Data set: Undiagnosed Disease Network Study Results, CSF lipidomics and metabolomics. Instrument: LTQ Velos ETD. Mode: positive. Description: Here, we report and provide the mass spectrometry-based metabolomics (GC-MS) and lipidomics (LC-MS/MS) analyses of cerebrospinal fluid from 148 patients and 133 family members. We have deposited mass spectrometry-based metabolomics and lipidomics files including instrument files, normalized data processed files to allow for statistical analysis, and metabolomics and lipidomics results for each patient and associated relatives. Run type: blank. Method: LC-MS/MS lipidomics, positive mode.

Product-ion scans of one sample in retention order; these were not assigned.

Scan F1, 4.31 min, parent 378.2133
| m/z | rel. int. |
|---|---|
| 92.996 | 26 |
| 97.065 | 80 |
| 99.044 | 100 |
| 113.059 | 45 |
| 115.075 | 51 |
| 142.099 | 38 |
| 187.041 | 29 |
| 236.907 | 31 |
| 358.941 | 30 |

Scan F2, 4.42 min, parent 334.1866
| m/z | rel. int. |
|---|---|
| 95.121 | 9 |
| 97.057 | 36 |
| 99.084 | 25 |
| 101.062 | 47 |
| 109.026 | 22 |
| 111.076 | 14 |
| 113.021 | 39 |
| 115.050 | 34 |
| 123.025 | 23 |
| 125.104 | 10 |
| 131.120 | 13 |
| 141.108 | 21 |
| 149.013 | 22 |
| 155.133 | 17 |
| 157.049 | 19 |
| 167.099 | 22 |
| 169.149 | 38 |
| 171.049 | 47 |
| 204.116 | 13 |
| 229.099 | 7 |
| 257.149 | 13 |
| 267.107 | 8 |
| 274.153 | 11 |
| 276.179 | 10 |
| 289.086 | 8 |
| 299.123 | 26 |
| 316.302 | 47 |
| 317.148 | 100 |

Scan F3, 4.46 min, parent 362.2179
| m/z | rel. int. |
|---|---|
| 97.038 | 10 |
| 99.019 | 17 |
| 113.071 | 15 |
| 115.088 | 5 |
| 123.086 | 10 |
| 139.076 | 4 |
| 141.132 | 4 |
| 157.079 | 6 |
| 169.119 | 6 |
| 215.087 | 7 |
| 227.213 | 3 |
| 232.197 | 4 |
| 275.209 | 4 |
| 277.007 | 5 |
| 285.137 | 9 |
| 299.053 | 7 |
| 301.275 | 5 |
| 302.155 | 9 |
| 303.071 | 12 |
| 304.215 | 3 |
| 305.207 | 3 |
| 317.145 | 6 |
| 318.038 | 3 |
| 326.049 | 3 |
| 327.220 | 17 |
| 334.303 | 4 |
| 344.117 | 22 |
| 345.174 | 100 |

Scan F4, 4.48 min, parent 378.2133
| m/z | rel. int. |
|---|---|
| 93.087 | 32 |
| 97.065 | 87 |
| 99.044 | 100 |
| 101.060 | 63 |
| 102.895 | 29 |
| 111.081 | 32 |
| 113.060 | 60 |
| 115.075 | 70 |
| 123.081 | 78 |
| 141.092 | 45 |
| 163.016 | 33 |
| 167.809 | 25 |
| 187.125 | 28 |
| 201.089 | 30 |
| 327.921 | 30 |
| 333.751 | 32 |
| 364.845 | 30 |

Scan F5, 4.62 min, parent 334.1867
| m/z | rel. int. |
|---|---|
| 99.067 | 27 |
| 101.034 | 51 |
| 109.017 | 27 |
| 111.073 | 16 |
| 113.110 | 37 |
| 115.076 | 39 |
| 121.135 | 7 |
| 123.134 | 26 |
| 125.038 | 7 |
| 131.105 | 12 |
| 139.059 | 12 |
| 141.172 | 10 |
| 149.075 | 28 |
| 155.089 | 13 |
| 157.141 | 20 |
| 167.131 | 19 |
| 169.048 | 31 |
| 171.142 | 45 |
| 241.164 | 7 |
| 256.984 | 19 |
| 271.111 | 11 |
| 274.192 | 8 |
| 275.108 | 8 |
| 299.136 | 32 |
| 306.278 | 8 |
| 315.213 | 7 |
| 316.164 | 47 |
| 317.139 | 100 |

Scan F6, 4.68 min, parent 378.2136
| m/z | rel. int. |
|---|---|
| 97.065 | 84 |
| 98.112 | 32 |
| 99.044 | 100 |
| 101.060 | 36 |
| 105.894 | 34 |
| 115.076 | 59 |
| 123.081 | 82 |
| 131.071 | 47 |
| 141.093 | 31 |
| 161.917 | 31 |
| 265.027 | 32 |
| 280.274 | 32 |
| 300.700 | 33 |
| 336.879 | 34 |
| 360.108 | 51 |
| 360.218 | 33 |

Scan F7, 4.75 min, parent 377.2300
| m/z | rel. int. |
|---|---|
| 97.028 | 19 |
| 100.927 | 24 |
| 103.887 | 17 |
| 121.102 | 25 |
| 123.081 | 42 |
| 132.988 | 31 |
| 137.097 | 19 |
| 218.997 | 19 |
| 235.065 | 40 |
| 261.044 | 97 |
| 279.054 | 100 |
| 289.140 | 32 |
| 315.082 | 21 |
| 367.936 | 20 |

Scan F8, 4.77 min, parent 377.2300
| m/z | rel. int. |
|---|---|
| 133.171 | 4 |
| 151.036 | 5 |
| 158.089 | 6 |
| 169.001 | 4 |
| 195.078 | 13 |
| 237.241 | 4 |
| 249.121 | 10 |
| 251.206 | 4 |
| 261.065 | 7 |
| 271.232 | 4 |
| 275.146 | 8 |
| 279.263 | 4 |
| 281.313 | 4 |
| 289.271 | 15 |
| 295.172 | 6 |
| 303.154 | 6 |
| 317.039 | 29 |
| 317.978 | 5 |
| 319.273 | 20 |
| 321.055 | 8 |
| 331.266 | 13 |
| 333.075 | 9 |
| 335.230 | 10 |
| 341.174 | 9 |
| 342.275 | 7 |
| 345.271 | 7 |
| 359.165 | 100 |
| 360.202 | 32 |

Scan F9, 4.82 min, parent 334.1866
| m/z | rel. int. |
|---|---|
| 97.064 | 37 |
| 99.034 | 22 |
| 109.093 | 17 |
| 111.085 | 11 |
| 113.004 | 24 |
| 115.125 | 26 |
| 123.138 | 12 |
| 125.066 | 9 |
| 131.127 | 7 |
| 139.130 | 11 |
| 141.117 | 10 |
| 149.012 | 19 |
| 155.065 | 17 |
| 157.152 | 23 |
| 167.134 | 19 |
| 169.097 | 24 |
| 171.195 | 38 |
| 181.114 | 6 |
| 187.134 | 8 |
| 204.249 | 15 |
| 257.136 | 10 |
| 267.237 | 8 |
| 271.024 | 12 |
| 275.025 | 6 |
| 288.267 | 6 |
| 299.070 | 22 |
| 316.118 | 27 |
| 317.070 | 100 |

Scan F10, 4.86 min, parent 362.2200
| m/z | rel. int. |
|---|---|
| 97.115 | 12 |
| 99.030 | 12 |
| 101.053 | 5 |
| 111.113 | 4 |
| 113.105 | 11 |
| 115.113 | 3 |
| 123.147 | 5 |
| 139.007 | 3 |
| 141.141 | 5 |
| 157.089 | 10 |
| 169.045 | 4 |
| 171.163 | 4 |
| 214.981 | 4 |
| 232.261 | 3 |
| 255.265 | 3 |
| 285.198 | 6 |
| 299.122 | 3 |
| 301.107 | 3 |
| 302.164 | 9 |
| 303.059 | 11 |
| 304.124 | 4 |
| 305.118 | 5 |
| 317.308 | 4 |
| 319.145 | 4 |
| 327.044 | 15 |
| 334.213 | 3 |
| 344.038 | 21 |
| 345.127 | 100 |

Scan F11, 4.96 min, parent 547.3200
| m/z | rel. int. |
|---|---|
| 197.079 | 6 |
| 251.059 | 8 |
| 303.179 | 6 |
| 340.969 | 7 |
| 355.169 | 6 |
| 371.283 | 6 |
| 399.479 | 9 |
| 417.187 | 12 |
| 427.225 | 12 |
| 441.268 | 7 |
| 445.315 | 8 |
| 446.883 | 7 |
| 449.050 | 11 |
| 459.191 | 12 |
| 462.106 | 10 |
| 473.114 | 8 |
| 487.105 | 36 |
| 488.057 | 17 |
| 489.176 | 16 |
| 489.840 | 6 |
| 501.243 | 10 |
| 503.069 | 17 |
| 505.255 | 11 |
| 511.183 | 11 |
| 512.162 | 10 |
| 529.272 | 88 |
| 530.317 | 100 |
| 538.514 | 13 |

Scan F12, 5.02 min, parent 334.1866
| m/z | rel. int. |
|---|---|
| 97.059 | 38 |
| 98.992 | 32 |
| 100.984 | 46 |
| 109.042 | 23 |
| 111.151 | 10 |
| 115.088 | 23 |
| 123.003 | 20 |
| 127.171 | 8 |
| 131.137 | 10 |
| 139.136 | 8 |
| 141.113 | 14 |
| 149.000 | 20 |
| 155.199 | 9 |
| 156.974 | 14 |
| 167.027 | 22 |
| 169.037 | 42 |
| 170.997 | 28 |
| 187.006 | 8 |
| 204.191 | 8 |
| 257.151 | 26 |
| 267.143 | 9 |
| 271.184 | 10 |
| 274.015 | 7 |
| 274.999 | 11 |
| 299.242 | 17 |
| 316.189 | 46 |
| 317.082 | 100 |
| 334.191 | 53 |

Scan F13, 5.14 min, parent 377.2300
| m/z | rel. int. |
|---|---|
| 109.101 | 28 |
| 119.103 | 15 |
| 123.081 | 46 |
| 137.096 | 24 |
| 148.916 | 14 |
| 219.024 | 18 |
| 235.065 | 46 |
| 253.061 | 20 |
| 261.044 | 100 |
| 262.916 | 19 |
| 279.055 | 93 |
| 359.257 | 21 |
| 372.435 | 18 |

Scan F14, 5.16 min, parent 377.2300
| m/z | rel. int. |
|---|---|
| 123.146 | 9 |
| 133.083 | 5 |
| 194.998 | 6 |
| 236.922 | 5 |
| 249.096 | 7 |
| 261.047 | 9 |
| 263.236 | 5 |
| 271.192 | 10 |
| 277.168 | 9 |
| 281.026 | 5 |
| 286.996 | 5 |
| 288.362 | 5 |
| 289.215 | 13 |
| 295.242 | 7 |
| 305.251 | 5 |
| 317.069 | 25 |
| 319.089 | 19 |
| 320.966 | 12 |
| 323.204 | 5 |
| 331.200 | 11 |
| 333.113 | 10 |
| 335.252 | 9 |
| 336.026 | 5 |
| 341.290 | 9 |
| 342.251 | 9 |
| 359.138 | 100 |
| 360.179 | 15 |
| 367.726 | 5 |

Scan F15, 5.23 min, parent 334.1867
| m/z | rel. int. |
|---|---|
| 95.078 | 7 |
| 97.096 | 48 |
| 99.071 | 22 |
| 101.007 | 34 |
| 111.000 | 11 |
| 113.037 | 29 |
| 115.037 | 29 |
| 120.995 | 7 |
| 123.166 | 15 |
| 131.146 | 7 |
| 139.087 | 10 |
| 149.097 | 22 |
| 153.188 | 7 |
| 155.116 | 12 |
| 157.052 | 12 |
| 167.070 | 21 |
| 169.047 | 36 |
| 171.063 | 39 |
| 201.219 | 7 |
| 204.159 | 10 |
| 241.105 | 7 |
| 257.117 | 13 |
| 271.062 | 12 |
| 273.941 | 10 |
| 299.138 | 19 |
| 306.250 | 7 |
| 316.203 | 39 |
| 317.069 | 100 |

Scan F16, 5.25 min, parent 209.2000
| m/z | rel. int. |
|---|---|
| 109.102 | 4 |
| 121.107 | 7 |
| 122.922 | 4 |
| 124.117 | 5 |
| 125.137 | 2 |
| 139.126 | 14 |
| 149.125 | 41 |
| 151.147 | 13 |
| 153.163 | 4 |
| 163.165 | 15 |
| 165.178 | 3 |
| 167.113 | 36 |
| 173.048 | 5 |
| 181.105 | 11 |
| 191.114 | 100 |
| 192.217 | 6 |
| 193.116 | 2 |

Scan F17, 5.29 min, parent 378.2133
| m/z | rel. int. |
|---|---|
| 95.018 | 18 |
| 97.076 | 36 |
| 99.127 | 27 |
| 113.112 | 29 |
| 115.099 | 20 |
| 123.031 | 25 |
| 128.882 | 8 |
| 141.128 | 16 |
| 142.119 | 11 |
| 157.172 | 33 |
| 248.179 | 31 |
| 254.874 | 11 |
| 289.214 | 10 |
| 301.130 | 9 |
| 304.199 | 8 |
| 318.129 | 23 |
| 319.074 | 21 |
| 320.114 | 20 |
| 321.049 | 12 |
| 327.194 | 12 |
| 334.066 | 9 |
| 335.130 | 9 |
| 337.172 | 46 |
| 342.260 | 14 |
| 343.199 | 18 |
| 359.408 | 17 |
| 360.242 | 100 |
| 361.167 | 95 |

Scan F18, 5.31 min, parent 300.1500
| m/z | rel. int. |
|---|---|
| 176.990 | 3 |
| 212.141 | 6 |
| 224.240 | 3 |
| 225.189 | 3 |
| 226.066 | 2 |
| 237.158 | 4 |
| 240.180 | 6 |
| 241.210 | 3 |
| 254.239 | 10 |
| 258.246 | 5 |
| 265.148 | 3 |
| 282.109 | 32 |
| 283.119 | 100 |

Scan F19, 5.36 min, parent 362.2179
| m/z | rel. int. |
|---|---|
| 94.934 | 3 |
| 97.075 | 7 |
| 99.079 | 14 |
| 101.118 | 6 |
| 111.148 | 7 |
| 113.083 | 8 |
| 115.046 | 3 |
| 123.084 | 5 |
| 141.130 | 5 |
| 157.109 | 11 |
| 169.215 | 3 |
| 191.187 | 3 |
| 225.122 | 3 |
| 260.229 | 4 |
| 275.221 | 5 |
| 277.120 | 3 |
| 280.980 | 5 |
| 285.198 | 4 |
| 299.174 | 4 |
| 302.236 | 12 |
| 303.163 | 6 |
| 304.291 | 5 |
| 305.167 | 7 |
| 318.259 | 3 |
| 326.306 | 4 |
| 327.232 | 21 |
| 344.332 | 22 |
| 345.158 | 100 |

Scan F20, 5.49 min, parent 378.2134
| m/z | rel. int. |
|---|---|
| 85.089 | 13 |
| 97.052 | 39 |
| 99.053 | 35 |
| 101.070 | 32 |
| 111.069 | 12 |
| 113.046 | 44 |
| 114.996 | 37 |
| 122.981 | 30 |
| 127.067 | 13 |
| 137.020 | 23 |
| 141.124 | 18 |
| 157.089 | 28 |
| 174.078 | 13 |
| 248.081 | 25 |
| 258.899 | 11 |
| 293.127 | 11 |
| 301.068 | 16 |
| 319.246 | 15 |
| 320.257 | 10 |
| 332.176 | 14 |
| 336.384 | 14 |
| 337.226 | 19 |
| 342.300 | 15 |
| 343.228 | 42 |
| 350.268 | 12 |
| 355.022 | 25 |
| 360.173 | 100 |
| 361.121 | 92 |

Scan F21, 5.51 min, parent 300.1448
| m/z | rel. int. |
|---|---|
| 140.176 | 3 |
| 179.080 | 3 |
| 199.149 | 4 |
| 210.103 | 3 |
| 215.024 | 5 |
| 225.152 | 4 |
| 237.111 | 5 |
| 241.102 | 18 |
| 242.173 | 7 |
| 242.918 | 3 |
| 254.322 | 9 |
| 255.212 | 11 |
| 256.233 | 4 |
| 265.204 | 7 |
| 272.156 | 5 |
| 282.140 | 51 |
| 283.154 | 100 |

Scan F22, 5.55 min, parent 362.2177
| m/z | rel. int. |
|---|---|
| 97.037 | 10 |
| 99.052 | 14 |
| 101.044 | 9 |
| 109.128 | 4 |
| 113.068 | 12 |
| 115.136 | 3 |
| 123.098 | 10 |
| 137.171 | 4 |
| 157.146 | 7 |
| 215.164 | 4 |
| 227.175 | 3 |
| 232.247 | 3 |
| 260.186 | 6 |
| 274.266 | 3 |
| 285.131 | 8 |
| 299.084 | 6 |
| 300.263 | 3 |
| 302.192 | 8 |
| 303.023 | 5 |
| 304.986 | 4 |
| 317.275 | 3 |
| 319.148 | 5 |
| 320.133 | 5 |
| 321.082 | 3 |
| 326.158 | 7 |
| 327.203 | 15 |
| 344.240 | 18 |
| 345.149 | 100 |

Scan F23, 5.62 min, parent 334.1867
| m/z | rel. int. |
|---|---|
| 97.055 | 36 |
| 99.102 | 15 |
| 101.094 | 45 |
| 109.068 | 27 |
| 111.100 | 16 |
| 113.043 | 29 |
| 115.008 | 38 |
| 125.159 | 7 |
| 129.126 | 8 |
| 131.111 | 16 |
| 141.151 | 12 |
| 149.068 | 22 |
| 155.069 | 16 |
| 157.134 | 16 |
| 166.987 | 22 |
| 169.169 | 26 |
| 171.110 | 41 |
| 187.065 | 8 |
| 204.121 | 13 |
| 239.116 | 7 |
| 257.174 | 15 |
| 267.121 | 10 |
| 274.126 | 8 |
| 290.067 | 7 |
| 299.150 | 16 |
| 316.280 | 37 |
| 317.149 | 100 |
| 334.182 | 35 |

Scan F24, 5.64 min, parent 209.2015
| m/z | rel. int. |
|---|---|
| 111.115 | 4 |
| 113.113 | 6 |
| 123.130 | 3 |
| 135.176 | 5 |
| 139.130 | 21 |
| 149.141 | 33 |
| 151.170 | 15 |
| 153.185 | 11 |
| 163.129 | 13 |
| 165.129 | 4 |
| 173.131 | 3 |
| 177.159 | 2 |
| 181.182 | 5 |
| 191.116 | 100 |
| 192.220 | 7 |

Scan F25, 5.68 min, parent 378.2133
| m/z | rel. int. |
|---|---|
| 95.109 | 17 |
| 99.064 | 33 |
| 101.066 | 9 |
| 111.112 | 10 |
| 113.059 | 13 |
| 115.142 | 39 |
| 123.158 | 25 |
| 125.100 | 15 |
| 131.121 | 10 |
| 139.043 | 13 |
| 141.066 | 14 |
| 157.098 | 18 |
| 159.118 | 12 |
| 173.060 | 8 |
| 231.204 | 8 |
| 246.203 | 8 |
| 248.095 | 17 |
| 254.855 | 9 |
| 278.980 | 8 |
| 280.222 | 8 |
| 290.275 | 15 |
| 318.102 | 25 |
| 319.216 | 19 |
| 337.175 | 16 |
| 343.166 | 28 |
| 355.299 | 17 |
| 360.221 | 100 |
| 361.184 | 80 |

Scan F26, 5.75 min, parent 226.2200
| m/z | rel. int. |
|---|---|
| 72.104 | 5 |
| 86.104 | 85 |
| 87.106 | 2 |
| 100.091 | 88 |
| 100.908 | 7 |
| 109.134 | 3 |
| 126.125 | 3 |
| 128.128 | 6 |
| 137.042 | 4 |
| 141.119 | 65 |
| 141.919 | 3 |
| 148.147 | 3 |
| 150.186 | 21 |
| 152.133 | 3 |
| 166.131 | 45 |
| 167.137 | 100 |
| 169.101 | 5 |
| 182.064 | 3 |
| 184.237 | 12 |
| 192.033 | 11 |
| 193.159 | 3 |
| 198.140 | 10 |
| 199.204 | 6 |
| 208.160 | 86 |
| 209.221 | 25 |

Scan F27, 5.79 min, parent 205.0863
| m/z | rel. int. |
|---|---|
| 130.963 | 2 |
| 135.095 | 30 |
| 145.021 | 17 |
| 147.098 | 9 |
| 149.080 | 85 |
| 159.143 | 24 |
| 161.208 | 20 |
| 163.182 | 49 |
| 177.035 | 28 |
| 186.222 | 5 |
| 187.098 | 100 |

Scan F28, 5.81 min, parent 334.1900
| m/z | rel. int. |
|---|---|
| 95.106 | 8 |
| 99.133 | 22 |
| 101.082 | 45 |
| 111.133 | 18 |
| 113.035 | 22 |
| 115.121 | 38 |
| 123.159 | 12 |
| 131.119 | 12 |
| 137.123 | 8 |
| 141.118 | 12 |
| 149.078 | 19 |
| 155.131 | 8 |
| 157.178 | 13 |
| 167.090 | 19 |
| 169.136 | 23 |
| 171.194 | 39 |
| 181.049 | 7 |
| 204.201 | 5 |
| 247.261 | 6 |
| 257.100 | 13 |
| 267.161 | 7 |
| 271.152 | 7 |
| 274.106 | 7 |
| 289.214 | 6 |
| 291.131 | 6 |
| 299.301 | 10 |
| 315.676 | 7 |
| 317.205 | 100 |

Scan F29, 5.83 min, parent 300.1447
| m/z | rel. int. |
|---|---|
| 99.123 | 3 |
| 139.007 | 3 |
| 194.016 | 3 |
| 211.920 | 4 |
| 223.175 | 5 |
| 226.104 | 4 |
| 239.236 | 5 |
| 240.125 | 3 |
| 241.083 | 9 |
| 264.260 | 6 |
| 282.214 | 29 |
| 283.091 | 100 |

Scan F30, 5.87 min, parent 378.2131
| m/z | rel. int. |
|---|---|
| 85.085 | 4 |
| 97.056 | 7 |
| 99.047 | 13 |
| 101.111 | 6 |
| 111.149 | 10 |
| 113.085 | 12 |
| 115.099 | 11 |
| 123.092 | 14 |
| 137.058 | 6 |
| 139.160 | 7 |
| 141.147 | 8 |
| 157.119 | 11 |
| 165.125 | 4 |
| 181.221 | 5 |
| 195.177 | 6 |
| 248.066 | 9 |
| 290.099 | 5 |
| 304.245 | 5 |
| 318.155 | 16 |
| 319.273 | 4 |
| 320.255 | 7 |
| 336.187 | 6 |
| 342.097 | 6 |
| 343.082 | 7 |
| 355.077 | 5 |
| 360.237 | 48 |
| 361.190 | 48 |
| 378.216 | 100 |

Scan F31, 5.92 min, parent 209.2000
| m/z | rel. int. |
|---|---|
| 109.119 | 2 |
| 121.140 | 4 |
| 123.103 | 5 |
| 124.117 | 5 |
| 135.063 | 4 |
| 139.140 | 18 |
| 149.080 | 37 |
| 151.110 | 10 |
| 152.182 | 11 |
| 167.062 | 41 |
| 173.223 | 4 |
| 177.184 | 4 |
| 181.076 | 6 |
| 182.233 | 29 |
| 190.041 | 2 |
| 191.132 | 100 |
| 192.139 | 8 |

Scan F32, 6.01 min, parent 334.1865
| m/z | rel. int. |
|---|---|
| 101.088 | 48 |
| 109.067 | 22 |
| 113.050 | 31 |
| 115.100 | 25 |
| 123.128 | 19 |
| 125.080 | 7 |
| 131.127 | 10 |
| 137.124 | 7 |
| 139.012 | 8 |
| 141.100 | 9 |
| 149.121 | 37 |
| 155.172 | 13 |
| 157.184 | 14 |
| 167.184 | 23 |
| 169.148 | 29 |
| 171.102 | 52 |
| 204.233 | 10 |
| 225.098 | 13 |
| 243.270 | 9 |
| 257.255 | 21 |
| 274.196 | 15 |
| 275.092 | 13 |
| 276.321 | 7 |
| 298.260 | 7 |
| 299.182 | 27 |
| 306.202 | 9 |
| 316.149 | 44 |
| 317.233 | 100 |

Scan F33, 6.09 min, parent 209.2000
| m/z | rel. int. |
|---|---|
| 85.977 | 3 |
| 100.060 | 8 |
| 111.132 | 3 |
| 113.097 | 7 |
| 121.067 | 4 |
| 124.131 | 3 |
| 135.072 | 6 |
| 139.092 | 22 |
| 147.074 | 4 |
| 149.062 | 35 |
| 151.145 | 10 |
| 153.023 | 6 |
| 163.163 | 10 |
| 166.982 | 28 |
| 173.138 | 5 |
| 181.174 | 9 |
| 182.214 | 28 |
| 191.086 | 100 |
| 192.181 | 7 |

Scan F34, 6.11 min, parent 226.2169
| m/z | rel. int. |
|---|---|
| 58.040 | 1 |
| 101.100 | 1 |
| 109.090 | 1 |
| 113.037 | 1 |
| 124.129 | 2 |
| 126.094 | 2 |
| 127.078 | 1 |
| 136.153 | 4 |
| 141.155 | 26 |
| 150.092 | 7 |
| 155.181 | 1 |
| 164.997 | 1 |
| 168.192 | 6 |
| 169.183 | 4 |
| 176.058 | 1 |
| 181.200 | 2 |
| 185.030 | 2 |
| 190.188 | 2 |
| 196.224 | 1 |
| 197.980 | 3 |
| 208.217 | 37 |
| 209.261 | 7 |
| 211.199 | 1 |
| 226.214 | 100 |

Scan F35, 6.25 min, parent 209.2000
| m/z | rel. int. |
|---|---|
| 109.144 | 3 |
| 111.094 | 3 |
| 113.115 | 4 |
| 121.138 | 6 |
| 124.156 | 4 |
| 133.155 | 4 |
| 135.176 | 5 |
| 139.171 | 17 |
| 149.041 | 37 |
| 151.082 | 6 |
| 152.186 | 10 |
| 163.179 | 14 |
| 165.192 | 4 |
| 167.036 | 33 |
| 173.173 | 3 |
| 177.154 | 2 |
| 181.212 | 7 |
| 191.140 | 100 |

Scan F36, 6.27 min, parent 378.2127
| m/z | rel. int. |
|---|---|
| 97.064 | 66 |
| 99.044 | 100 |
| 101.060 | 46 |
| 113.060 | 64 |
| 115.075 | 38 |
| 121.101 | 33 |
| 123.080 | 52 |
| 141.091 | 44 |
| 161.800 | 39 |
| 206.174 | 29 |
| 209.198 | 41 |
| 238.105 | 27 |
| 262.046 | 57 |
| 280.056 | 40 |
| 288.098 | 28 |
| 332.361 | 34 |
| 360.115 | 38 |
| 360.206 | 34 |

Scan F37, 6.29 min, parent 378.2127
| m/z | rel. int. |
|---|---|
| 97.051 | 34 |
| 99.066 | 28 |
| 109.131 | 13 |
| 111.030 | 12 |
| 113.094 | 11 |
| 115.043 | 30 |
| 123.091 | 17 |
| 135.055 | 8 |
| 137.118 | 11 |
| 157.099 | 17 |
| 158.989 | 7 |
| 171.076 | 7 |
| 179.059 | 9 |
| 248.228 | 19 |
| 290.137 | 8 |
| 301.199 | 9 |
| 304.314 | 9 |
| 307.129 | 8 |
| 315.220 | 9 |
| 318.006 | 37 |
| 320.274 | 7 |
| 332.180 | 6 |
| 333.216 | 10 |
| 337.203 | 23 |
| 343.217 | 11 |
| 355.067 | 8 |
| 360.276 | 100 |
| 361.236 | 71 |

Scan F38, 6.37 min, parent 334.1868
| m/z | rel. int. |
|---|---|
| 85.069 | 8 |
| 97.083 | 47 |
| 99.043 | 27 |
| 101.071 | 45 |
| 109.056 | 25 |
| 111.114 | 20 |
| 113.031 | 24 |
| 115.095 | 36 |
| 123.141 | 14 |
| 125.124 | 8 |
| 131.161 | 8 |
| 139.175 | 13 |
| 141.154 | 15 |
| 149.122 | 26 |
| 157.097 | 12 |
| 167.075 | 22 |
| 169.191 | 35 |
| 171.048 | 51 |
| 173.162 | 8 |
| 189.047 | 8 |
| 204.219 | 11 |
| 257.181 | 14 |
| 271.158 | 8 |
| 274.126 | 14 |
| 275.082 | 8 |
| 299.138 | 24 |
| 316.106 | 42 |
| 317.242 | 100 |

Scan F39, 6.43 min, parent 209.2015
| m/z | rel. int. |
|---|---|
| 99.110 | 3 |
| 113.102 | 6 |
| 123.123 | 2 |
| 127.163 | 3 |
| 133.077 | 2 |
| 135.141 | 7 |
| 137.128 | 2 |
| 139.138 | 26 |
| 149.066 | 54 |
| 151.098 | 11 |
| 152.191 | 16 |
| 153.155 | 10 |
| 163.197 | 7 |
| 165.162 | 3 |
| 167.167 | 30 |
| 173.164 | 3 |
| 177.219 | 6 |
| 181.194 | 7 |
| 182.206 | 36 |
| 191.077 | 100 |

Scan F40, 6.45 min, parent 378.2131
| m/z | rel. int. |
|---|---|
| 99.056 | 38 |
| 113.068 | 18 |
| 115.063 | 12 |
| 123.140 | 18 |
| 141.179 | 18 |
| 141.955 | 6 |
| 157.110 | 7 |
| 195.158 | 9 |
| 222.072 | 6 |
| 248.271 | 14 |
| 251.160 | 6 |
| 290.241 | 14 |
| 293.040 | 7 |
| 297.110 | 6 |
| 317.107 | 7 |
| 318.077 | 16 |
| 319.151 | 13 |
| 320.189 | 7 |
| 322.259 | 6 |
| 334.272 | 9 |
| 335.385 | 7 |
| 336.737 | 17 |
| 337.407 | 12 |
| 343.211 | 22 |
| 348.407 | 10 |
| 355.081 | 8 |
| 360.256 | 100 |
| 361.128 | 73 |

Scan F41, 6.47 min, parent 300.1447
| m/z | rel. int. |
|---|---|
| 140.049 | 5 |
| 169.087 | 4 |
| 171.152 | 4 |
| 222.177 | 4 |
| 236.212 | 4 |
| 237.112 | 6 |
| 240.273 | 18 |
| 241.103 | 8 |
| 242.201 | 8 |
| 245.294 | 4 |
| 254.257 | 10 |
| 258.119 | 4 |
| 265.219 | 5 |
| 272.258 | 5 |
| 282.226 | 43 |
| 283.131 | 100 |
| 283.737 | 6 |

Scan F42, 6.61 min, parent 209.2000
| m/z | rel. int. |
|---|---|
| 113.152 | 6 |
| 124.125 | 6 |
| 133.079 | 3 |
| 135.108 | 3 |
| 149.034 | 48 |
| 151.085 | 14 |
| 152.154 | 16 |
| 153.160 | 6 |
| 163.177 | 10 |
| 167.190 | 35 |
| 173.072 | 4 |
| 177.196 | 2 |
| 181.198 | 4 |
| 182.231 | 34 |
| 190.207 | 3 |
| 191.117 | 100 |
| 192.234 | 9 |

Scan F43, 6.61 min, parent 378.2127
| m/z | rel. int. |
|---|---|
| 97.065 | 100 |
| 99.044 | 59 |
| 102.944 | 41 |
| 104.134 | 41 |
| 113.060 | 70 |
| 115.076 | 55 |
| 123.080 | 62 |
| 141.091 | 49 |
| 173.113 | 38 |
| 216.829 | 35 |
| 280.058 | 61 |
| 287.701 | 35 |
| 340.829 | 36 |
| 360.254 | 34 |

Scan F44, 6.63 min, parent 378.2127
| m/z | rel. int. |
|---|---|
| 97.047 | 29 |
| 99.075 | 36 |
| 101.102 | 13 |
| 111.049 | 14 |
| 113.051 | 29 |
| 115.039 | 36 |
| 121.109 | 10 |
| 123.078 | 29 |
| 139.096 | 12 |
| 155.178 | 9 |
| 157.012 | 18 |
| 195.131 | 29 |
| 247.938 | 12 |
| 255.154 | 9 |
| 274.158 | 11 |
| 302.147 | 9 |
| 318.125 | 21 |
| 320.192 | 11 |
| 321.100 | 11 |
| 334.204 | 9 |
| 336.047 | 8 |
| 336.981 | 16 |
| 342.176 | 12 |
| 343.104 | 20 |
| 346.263 | 14 |
| 355.021 | 13 |
| 360.167 | 100 |
| 361.248 | 90 |

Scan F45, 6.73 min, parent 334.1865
| m/z | rel. int. |
|---|---|
| 97.128 | 34 |
| 99.124 | 18 |
| 101.056 | 47 |
| 111.060 | 16 |
| 113.058 | 20 |
| 115.082 | 38 |
| 123.124 | 12 |
| 127.090 | 9 |
| 131.054 | 11 |
| 149.059 | 28 |
| 155.129 | 19 |
| 157.160 | 13 |
| 167.190 | 25 |
| 169.069 | 27 |
| 171.103 | 45 |
| 177.082 | 6 |
| 187.119 | 7 |
| 204.141 | 12 |
| 247.220 | 6 |
| 249.191 | 6 |
| 257.241 | 14 |
| 271.082 | 11 |
| 274.238 | 13 |
| 275.086 | 10 |
| 292.003 | 6 |
| 299.282 | 16 |
| 316.227 | 37 |
| 317.143 | 100 |

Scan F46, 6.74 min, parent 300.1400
| m/z | rel. int. |
|---|---|
| 111.033 | 1 |
| 121.144 | 1 |
| 153.167 | 1 |
| 168.113 | 1 |
| 183.231 | 1 |
| 225.099 | 1 |
| 239.207 | 1 |
| 240.166 | 2 |
| 241.129 | 2 |
| 242.199 | 1 |
| 254.228 | 1 |
| 255.147 | 1 |
| 258.098 | 1 |
| 259.075 | 1 |
| 264.246 | 1 |
| 265.211 | 1 |
| 282.325 | 5 |
| 283.112 | 15 |
| 300.138 | 100 |

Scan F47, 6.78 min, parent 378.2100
| m/z | rel. int. |
|---|---|
| 97.065 | 83 |
| 99.044 | 100 |
| 100.993 | 32 |
| 101.059 | 54 |
| 109.100 | 33 |
| 113.060 | 43 |
| 115.075 | 43 |
| 123.080 | 58 |
| 132.177 | 33 |
| 165.066 | 34 |
| 223.985 | 31 |
| 262.048 | 73 |
| 311.110 | 37 |
| 337.653 | 30 |
| 360.206 | 34 |
| 360.281 | 51 |

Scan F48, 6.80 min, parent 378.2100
| m/z | rel. int. |
|---|---|
| 97.134 | 19 |
| 99.026 | 22 |
| 101.106 | 11 |
| 109.095 | 9 |
| 111.064 | 19 |
| 123.167 | 15 |
| 137.058 | 11 |
| 141.128 | 33 |
| 142.058 | 7 |
| 147.041 | 8 |
| 151.024 | 11 |
| 155.198 | 9 |
| 175.068 | 8 |
| 196.157 | 10 |
| 248.163 | 22 |
| 251.191 | 10 |
| 285.066 | 10 |
| 290.108 | 16 |
| 315.179 | 8 |
| 318.205 | 26 |
| 319.049 | 26 |
| 332.301 | 8 |
| 333.984 | 8 |
| 337.334 | 9 |
| 343.310 | 31 |
| 355.246 | 7 |
| 360.309 | 100 |
| 361.314 | 58 |

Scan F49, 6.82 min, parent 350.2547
| m/z | rel. int. |
|---|---|
| 115.098 | 3 |
| 143.146 | 6 |
| 144.123 | 6 |
| 171.120 | 100 |
| 218.136 | 83 |
| 332.209 | 7 |
| 333.226 | 4 |

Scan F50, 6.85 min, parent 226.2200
| m/z | rel. int. |
|---|---|
| 69.087 | 2 |
| 122.159 | 12 |
| 127.143 | 11 |
| 129.077 | 2 |
| 138.142 | 4 |
| 141.185 | 62 |
| 147.927 | 3 |
| 150.140 | 25 |
| 152.137 | 8 |
| 154.106 | 4 |
| 164.196 | 3 |
| 165.102 | 4 |
| 166.207 | 64 |
| 167.188 | 100 |
| 170.197 | 3 |
| 180.210 | 11 |
| 185.073 | 6 |
| 192.771 | 2 |
| 194.196 | 3 |
| 197.198 | 2 |
| 198.160 | 9 |
| 199.207 | 2 |
| 208.182 | 86 |
| 209.090 | 25 |

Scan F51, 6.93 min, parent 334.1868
| m/z | rel. int. |
|---|---|
| 95.091 | 8 |
| 97.044 | 39 |
| 99.070 | 23 |
| 101.068 | 39 |
| 109.060 | 30 |
| 111.023 | 16 |
| 113.005 | 42 |
| 115.110 | 38 |
| 123.079 | 18 |
| 125.132 | 10 |
| 131.040 | 11 |
| 137.160 | 8 |
| 139.047 | 8 |
| 141.135 | 11 |
| 149.146 | 25 |
| 153.116 | 9 |
| 155.152 | 9 |
| 157.095 | 20 |
| 167.107 | 23 |
| 169.139 | 36 |
| 171.143 | 37 |
| 257.268 | 11 |
| 271.168 | 14 |
| 274.222 | 11 |
| 275.089 | 13 |
| 299.189 | 16 |
| 316.117 | 54 |
| 317.103 | 100 |
